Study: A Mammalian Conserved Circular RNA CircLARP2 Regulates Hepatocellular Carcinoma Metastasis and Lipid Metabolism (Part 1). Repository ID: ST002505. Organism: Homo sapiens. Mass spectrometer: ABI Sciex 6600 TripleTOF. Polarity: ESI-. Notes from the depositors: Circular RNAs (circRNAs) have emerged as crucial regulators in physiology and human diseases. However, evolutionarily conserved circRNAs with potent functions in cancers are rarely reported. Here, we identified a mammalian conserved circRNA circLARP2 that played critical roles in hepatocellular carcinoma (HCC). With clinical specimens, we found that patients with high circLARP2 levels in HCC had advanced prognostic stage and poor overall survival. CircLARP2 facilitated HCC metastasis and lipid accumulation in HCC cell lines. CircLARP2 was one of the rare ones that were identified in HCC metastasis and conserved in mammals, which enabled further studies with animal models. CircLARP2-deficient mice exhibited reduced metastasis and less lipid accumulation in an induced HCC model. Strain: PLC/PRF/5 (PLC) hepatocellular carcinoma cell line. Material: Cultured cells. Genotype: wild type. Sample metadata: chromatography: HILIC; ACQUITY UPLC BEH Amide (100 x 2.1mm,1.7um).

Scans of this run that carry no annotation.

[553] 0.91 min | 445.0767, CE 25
**abundant (above 40% of base peak)** 93.0338, 157.0115, 287.0721, 288.0803, 445.0767
**less abundant (10-40%)** 89.0236, 112.9848, 259.0772, 271.0768
**low abundance (below 10%)** 104.9528, 192.0486, 224.9997, 245.0610

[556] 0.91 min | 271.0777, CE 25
**abundant (above 40% of base peak)** 271.0773
**less abundant (10-40%)** 203.0828, 225.0651
**low abundance (below 10%)** 89.0237, 102.9561, 116.0499

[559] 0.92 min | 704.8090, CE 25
**abundant (above 40% of base peak)** 112.9850, 248.9616
**less abundant (10-40%)** 180.9730, 316.9490
**low abundance (below 10%)** 139.8273, 157.0117, 176.8513, 264.9359, 334.1594, 441.4572, 533.1033, 588.8447

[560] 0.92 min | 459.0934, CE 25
**abundant (above 40% of base peak)** 102.9563, 271.0765, 287.0728, 302.0955, 459.0923
**less abundant (10-40%)** 93.0340, 112.9850, 170.9441, 238.9331, 301.0870
**low abundance (below 10%)** 88.9805, 187.1058, 320.0894, 370.8923

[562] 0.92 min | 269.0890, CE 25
**abundant (above 40% of base peak)** 89.0236
**less abundant (10-40%)** 269.0867
**low abundance (below 10%)** 93.0342, 201.0381, 245.7972, 251.0733

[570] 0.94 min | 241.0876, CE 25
**abundant (above 40% of base peak)** 89.0236, 104.9532, 135.0446, 241.0894
**less abundant (10-40%)** 93.0338, 112.9852, 157.0115, 197.0611
**low abundance (below 10%)** 129.0563, 149.0238, 150.0321, 153.1326, 173.1029, 173.1183

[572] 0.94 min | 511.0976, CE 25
**abundant (above 40% of base peak)** 102.9562, 146.1233, 146.9828, 201.0383, 238.9308, 248.1864

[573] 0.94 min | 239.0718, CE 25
**abundant (above 40% of base peak)** 102.9561, 239.0717
**less abundant (10-40%)** 195.0818, 196.9943
**low abundance (below 10%)** 93.0333, 112.9852, 126.9037, 145.0287, 154.9477, 171.0650, 181.0514, 195.1390, 221.0592

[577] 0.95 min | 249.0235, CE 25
**abundant (above 40% of base peak)** 79.9565, 112.9849, 249.0230
**less abundant (10-40%)** 108.0209, 155.9884
**low abundance (below 10%)** 181.0700

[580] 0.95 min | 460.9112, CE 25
**abundant (above 40% of base peak)** 157.0116
**less abundant (10-40%)** 89.0236, 112.9853, 301.9449
**low abundance (below 10%)** 102.9562, 104.9533, 112.9931

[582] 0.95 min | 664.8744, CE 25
**abundant (above 40% of base peak)** 157.0119
**less abundant (10-40%)** 89.0241, 112.9852, 135.9460, 213.8108, 213.8342, 224.9997, 292.9877, 301.9519, 486.1325

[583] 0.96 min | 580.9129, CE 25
**abundant (above 40% of base peak)** 157.0120
**less abundant (10-40%)** 89.0236, 92.9269, 112.9849, 148.9802, 224.9999, 292.9871, 300.2189, 348.2059

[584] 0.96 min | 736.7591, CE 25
**abundant (above 40% of base peak)** 112.9846, 248.9617
**less abundant (10-40%)** 89.0234, 102.9566, 122.9712, 131.8437, 157.0117, 180.9727, 405.7234, 625.2951

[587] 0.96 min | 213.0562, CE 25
**abundant (above 40% of base peak)** 213.0553
**less abundant (10-40%)** 128.9591, 169.0652
**low abundance (below 10%)** 93.0335, 101.9781, 166.9925, 169.1231, 197.9914

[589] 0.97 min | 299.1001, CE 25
**abundant (above 40% of base peak)** 239.0419
**less abundant (10-40%)** 146.9830, 196.9944, 257.0528, 299.1028
**low abundance (below 10%)** 89.0236, 94.9243, 154.9469, 213.7599, 253.0878

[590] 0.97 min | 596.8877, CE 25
**abundant (above 40% of base peak)** 112.9851, 157.0112
**less abundant (10-40%)** 89.0239, 180.9732, 225.0009, 292.9866, 326.6952, 352.8065, 360.9688, 428.3342, 570.5369

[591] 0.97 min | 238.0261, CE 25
**abundant (above 40% of base peak)** 180.0664
**less abundant (10-40%)** 102.9563, 154.0627, 191.9746, 238.0247
**low abundance (below 10%)** 83.9753, 131.8633

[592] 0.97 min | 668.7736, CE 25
**abundant (above 40% of base peak)** 112.9849
**less abundant (10-40%)** 87.1139, 139.0219, 157.0123, 170.0174, 180.9570, 180.9736, 301.9498

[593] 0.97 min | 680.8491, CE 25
**abundant (above 40% of base peak)** 112.9848, 157.0117
**less abundant (10-40%)** 224.9995, 292.9873, 294.0423, 344.9763

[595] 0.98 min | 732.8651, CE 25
**abundant (above 40% of base peak)** 89.0240, 112.9850, 146.9828, 157.0123
**less abundant (10-40%)** 170.9452, 292.9897

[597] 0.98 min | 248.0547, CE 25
**abundant (above 40% of base peak)** 180.0665
**less abundant (10-40%)** 202.0036, 202.0489
**low abundance (below 10%)** 146.9608

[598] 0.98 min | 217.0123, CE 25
**abundant (above 40% of base peak)** 89.0236
**less abundant (10-40%)** 105.0185, 175.0645
**low abundance (below 10%)** 86.0679, 146.9609, 148.9485, 148.9798, 158.1691, 171.1022

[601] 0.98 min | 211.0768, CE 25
**abundant (above 40% of base peak)** 211.0762
**low abundance (below 10%)** 93.0341, 126.9037, 138.8931, 154.0621, 156.8599, 164.9451, 182.9559

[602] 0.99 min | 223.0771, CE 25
**abundant (above 40% of base peak)** 223.0769
**low abundance (below 10%)** 154.8975, 165.0558, 176.9685, 194.9053, 195.0811, 206.8363, 216.0683

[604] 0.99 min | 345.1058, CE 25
**abundant (above 40% of base peak)** 239.0419, 299.0986
**less abundant (10-40%)** 85.9989, 102.9561, 148.9801, 208.9538, 216.8765

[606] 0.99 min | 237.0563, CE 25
**abundant (above 40% of base peak)** 237.0570
**less abundant (10-40%)** 219.0819
**low abundance (below 10%)** 79.9391, 94.9243, 193.0659

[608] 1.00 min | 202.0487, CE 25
**abundant (above 40% of base peak)** 118.0503, 202.0488
**less abundant (10-40%)** 89.0237, 90.0267, 107.0495, 161.0131
**low abundance (below 10%)** 85.8710, 106.0421, 113.9412, 156.9996

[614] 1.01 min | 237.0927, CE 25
**abundant (above 40% of base peak)** 237.0921
**low abundance (below 10%)** 79.9386, 92.9264, 94.9242, 97.1133, 132.0481, 180.0654, 189.1146, 216.2758, 219.0816

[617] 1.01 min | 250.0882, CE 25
**abundant (above 40% of base peak)** 79.9564, 250.0857
**less abundant (10-40%)** 112.9853, 113.9889, 155.9877, 156.9908, 217.9144

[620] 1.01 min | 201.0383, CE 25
**abundant (above 40% of base peak)** 89.0236
**low abundance (below 10%)** 201.0385

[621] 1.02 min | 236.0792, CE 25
**abundant (above 40% of base peak)** 236.0789
**less abundant (10-40%)** 79.9387, 132.0483, 188.1115
**low abundance (below 10%)** 103.9195, 168.0276, 204.1068

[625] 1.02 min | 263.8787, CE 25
**abundant (above 40% of base peak)** 165.9790, 263.8785
**less abundant (10-40%)** 180.0666
**low abundance (below 10%)** 87.0322, 212.0320, 214.9991, 218.0227, 235.2630

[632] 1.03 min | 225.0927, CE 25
**abundant (above 40% of base peak)** 225.0925
**low abundance (below 10%)** 89.0236, 93.0338, 108.0209, 112.9849, 119.0496, 126.9046, 131.0117, 156.8957, 157.0117

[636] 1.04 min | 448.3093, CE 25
**abundant (above 40% of base peak)** 448.3090
**less abundant (10-40%)** 102.9564, 216.9924
**low abundance (below 10%)** 112.9854, 117.9117, 165.0948, 346.7665

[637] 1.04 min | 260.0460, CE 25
**abundant (above 40% of base peak)** 232.0512, 260.0460
**less abundant (10-40%)** 89.0236, 130.0868, 133.0099, 202.0492

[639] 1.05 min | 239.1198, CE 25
**abundant (above 40% of base peak)** 102.9562
**less abundant (10-40%)** 93.0338, 145.0293, 221.0624, 223.0286
**low abundance (below 10%)** 112.9852, 119.0495, 126.9043, 181.0510, 183.0692

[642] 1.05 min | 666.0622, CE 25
**abundant (above 40% of base peak)** 666.0640
**low abundance (below 10%)** 157.0126, 174.9546, 199.8224, 216.1965, 242.9456

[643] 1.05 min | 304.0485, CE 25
**abundant (above 40% of base peak)** 108.9416, 268.0272, 304.0470
**less abundant (10-40%)** 79.9388, 148.0222, 252.0497
**low abundance (below 10%)** 137.0054, 164.0175, 210.0934, 238.0705

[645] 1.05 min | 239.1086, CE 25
**abundant (above 40% of base peak)** 102.9561, 239.1092
**less abundant (10-40%)** 93.0339, 145.0291, 221.0616, 223.0292
**low abundance (below 10%)** 112.9851, 119.0499, 126.9044, 154.0618, 161.0241, 181.0695, 195.0815, 195.1386

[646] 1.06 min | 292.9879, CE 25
**abundant (above 40% of base peak)** 221.1550, 236.1058
**less abundant (10-40%)** 89.0235, 157.0114, 220.1473
**low abundance (below 10%)** 112.9852, 156.8955, 193.1600, 249.1882
